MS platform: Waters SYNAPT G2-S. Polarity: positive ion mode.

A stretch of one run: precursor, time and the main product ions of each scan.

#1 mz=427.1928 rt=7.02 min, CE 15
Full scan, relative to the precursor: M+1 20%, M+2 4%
strong (>30%): 427.193
weak (<5%): 81.961 257.175 113.944 53.893 112.988 51.985 51.032 60.090 72.054 72.981 188.842 279.157 159.138 76.046 50.986 65.884 177.835 121.842 73.014 129.893 130.961

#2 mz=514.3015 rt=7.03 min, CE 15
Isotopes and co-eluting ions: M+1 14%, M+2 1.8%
strong (>30%): 514.303
weak (<5%): 210.782 443.204 192.074 124.082 170.047 479.232 442.729 260.990 335.755 396.033 502.145 387.812 147.100 230.876 89.059 291.946 183.091 172.076 507.061 495.285 313.184

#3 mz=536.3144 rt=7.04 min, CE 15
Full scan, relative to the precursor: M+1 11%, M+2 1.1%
strong (>30%): 536.315
medium (5-30%): 108.021 133.115
weak (<5%): 393.206 468.299 416.871 297.999 461.271 517.429 326.145 424.162 108.064 207.043 469.260 461.445 164.017 405.238 435.714 165.101 211.082 250.924 323.023

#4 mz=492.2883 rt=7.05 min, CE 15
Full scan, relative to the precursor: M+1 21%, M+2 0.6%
strong (>30%): 492.291
weak (<5%): 209.119 191.093 188.090 350.968 415.758 430.240 373.979 285.184 92.057 261.151 108.054 377.130 340.185 352.982 162.102 219.125 256.316 345.045 347.771 471.819 255.206

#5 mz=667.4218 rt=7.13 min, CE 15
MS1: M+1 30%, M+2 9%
strong (>30%): 667.421
weak (<5%): 667.381

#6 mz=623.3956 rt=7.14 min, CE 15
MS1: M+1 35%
strong (>30%): 623.394
weak (<5%): 543.320 481.140 451.729 588.849 565.582 588.343 590.199 537.425 342.018 480.374

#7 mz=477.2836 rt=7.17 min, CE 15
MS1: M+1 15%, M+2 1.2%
strong (>30%): 477.283
weak (<5%): 459.518 457.931 305.956 427.891 89.060 467.457 439.844 107.854 419.241 434.057 414.821 181.092 128.119 446.141 266.186

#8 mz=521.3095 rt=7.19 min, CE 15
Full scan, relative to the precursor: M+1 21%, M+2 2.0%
strong (>30%): 521.311
weak (<5%): 507.271 356.792 175.111 512.819 320.071 472.012 275.153 225.104 481.894 418.409 394.773 274.771 344.850 199.094 347.200 497.951 172.156 273.978 388.246 429.719 297.820

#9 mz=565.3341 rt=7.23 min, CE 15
strong (>30%): 565.333
medium (5-30%): 520.264
weak (<5%): 540.985 89.061 166.057 333.133 491.267 558.031 331.265 499.303 503.320 507.280 437.384 359.176 444.824 285.168 506.787 544.716 450.186 481.858 515.023 349.035

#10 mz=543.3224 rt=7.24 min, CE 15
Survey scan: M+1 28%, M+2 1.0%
strong (>30%): 543.321
medium (5-30%): 348.061
weak (<5%): 502.930 213.162 354.892 427.855 276.137 431.187 102.066 371.135 443.196 286.047 170.098 205.014 524.823 271.116 329.102 443.176 269.109 280.093 229.144 439.013

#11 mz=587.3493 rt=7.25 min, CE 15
strong (>30%): 587.348
medium (5-30%): 460.254 472.310 548.180 486.202 276.058 543.609 286.132
weak (<5%): 578.434 511.150 465.212 566.182 356.830 467.199 547.081 496.078 493.139 568.060 255.087 389.127 500.310 563.001

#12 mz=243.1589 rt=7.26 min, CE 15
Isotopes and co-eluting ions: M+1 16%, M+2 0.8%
strong (>30%): 233.059 187.149
medium (5-30%): 154.000 157.106 129.068 191.089 93.950 177.861 127.058 176.155 100.970 103.054 185.130 197.127 125.951 147.119 220.787 149.972 178.006 119.085 128.061 181.088

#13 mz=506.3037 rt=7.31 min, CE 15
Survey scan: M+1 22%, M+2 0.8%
strong (>30%): 506.303
weak (<5%): 355.091 77.946 120.031 50.999 50.057 86.099 117.969 67.906 112.991 170.820 79.978 413.750

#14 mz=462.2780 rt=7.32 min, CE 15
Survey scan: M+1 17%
strong (>30%): 462.278
weak (<5%): 259.305 338.091 293.077 229.152 404.239 236.012

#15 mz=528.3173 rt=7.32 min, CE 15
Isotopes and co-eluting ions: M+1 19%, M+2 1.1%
strong (>30%): 528.317
weak (<5%): 528.358

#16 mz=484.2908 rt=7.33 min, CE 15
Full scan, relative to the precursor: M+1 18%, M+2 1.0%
strong (>30%): 484.291
weak (<5%): 89.058 119.085 426.249

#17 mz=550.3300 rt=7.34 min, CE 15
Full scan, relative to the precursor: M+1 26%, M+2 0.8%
strong (>30%): 550.331
weak (<5%): 546.679 492.291 509.868

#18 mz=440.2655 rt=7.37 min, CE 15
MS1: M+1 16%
strong (>30%): 440.267
medium (5-30%): 425.002 210.780 119.834
weak (<5%): 51.029 85.872 60.019 72.990 129.090 141.971 85.904 81.882 243.033 95.126 140.012 155.861 53.031 156.822 80.064 325.935 295.177 282.301

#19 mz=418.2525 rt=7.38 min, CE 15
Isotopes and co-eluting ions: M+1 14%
strong (>30%): 418.254
medium (5-30%): 73.904 182.979
weak (<5%): 145.056 135.119 397.147 318.262 242.989 154.077 189.163 209.985 102.883 133.092 185.128 199.098 370.354 186.023 158.944 213.099 288.791 327.118 152.026

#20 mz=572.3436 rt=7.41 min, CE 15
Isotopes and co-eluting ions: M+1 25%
strong (>30%): 572.344
weak (<5%): 330.738 532.615 104.079 506.306 507.817 526.650 226.942 523.635 561.327 227.161 563.337 510.225 291.742 151.095 135.078 407.228 425.785 107.007 257.140 481.274 570.673

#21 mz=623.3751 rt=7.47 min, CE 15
strong (>30%): 623.379

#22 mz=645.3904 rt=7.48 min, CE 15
strong (>30%): 645.391
weak (<5%): 623.700 579.848 579.361 587.988 628.812

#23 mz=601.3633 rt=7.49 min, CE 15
strong (>30%): 601.364

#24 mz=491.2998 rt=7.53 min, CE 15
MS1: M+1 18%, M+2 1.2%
strong (>30%): 491.301
weak (<5%): 163.027 476.183 378.440 447.247

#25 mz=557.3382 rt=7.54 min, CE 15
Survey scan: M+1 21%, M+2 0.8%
strong (>30%): 557.337
weak (<5%): 499.242 498.153 520.598 86.097 529.452 109.101 488.542 537.956 321.377 512.039 523.048 523.806 462.716 527.482 522.290 534.862 477.079 524.771 498.138

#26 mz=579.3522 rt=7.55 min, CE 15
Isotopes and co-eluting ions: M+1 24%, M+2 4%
strong (>30%): 579.355
weak (<5%): 559.997 573.903 407.009 491.214 560.334 295.889 362.813 492.279 89.061 564.294 565.323 104.109 432.696 406.056 545.968 133.084 561.214 553.423 90.062 366.715 532.650

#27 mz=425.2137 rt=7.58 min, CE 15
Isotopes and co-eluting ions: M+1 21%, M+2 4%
strong (>30%): 425.214
weak (<5%): 297.167

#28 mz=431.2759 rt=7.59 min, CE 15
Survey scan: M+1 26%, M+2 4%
strong (>30%): 431.276
medium (5-30%): 195.098 322.156 396.736 211.089
weak (<5%): 131.973 282.889 250.269 421.236 239.179 421.912 116.985 128.984 89.027 203.054 156.973 171.037 291.080 192.982 206.013 221.011 230.022

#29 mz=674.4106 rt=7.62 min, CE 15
strong (>30%): 674.412
weak (<5%): 616.175 617.173 557.168 558.159 134.979 476.674

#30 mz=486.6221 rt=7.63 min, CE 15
strong (>30%): 457.256 417.204 287.139 465.776 478.704 411.191 303.179 428.212 473.722 184.892 282.904 177.025 277.108 299.177 88.049 408.181 208.076 281.102 298.124 267.786 411.208 446.229
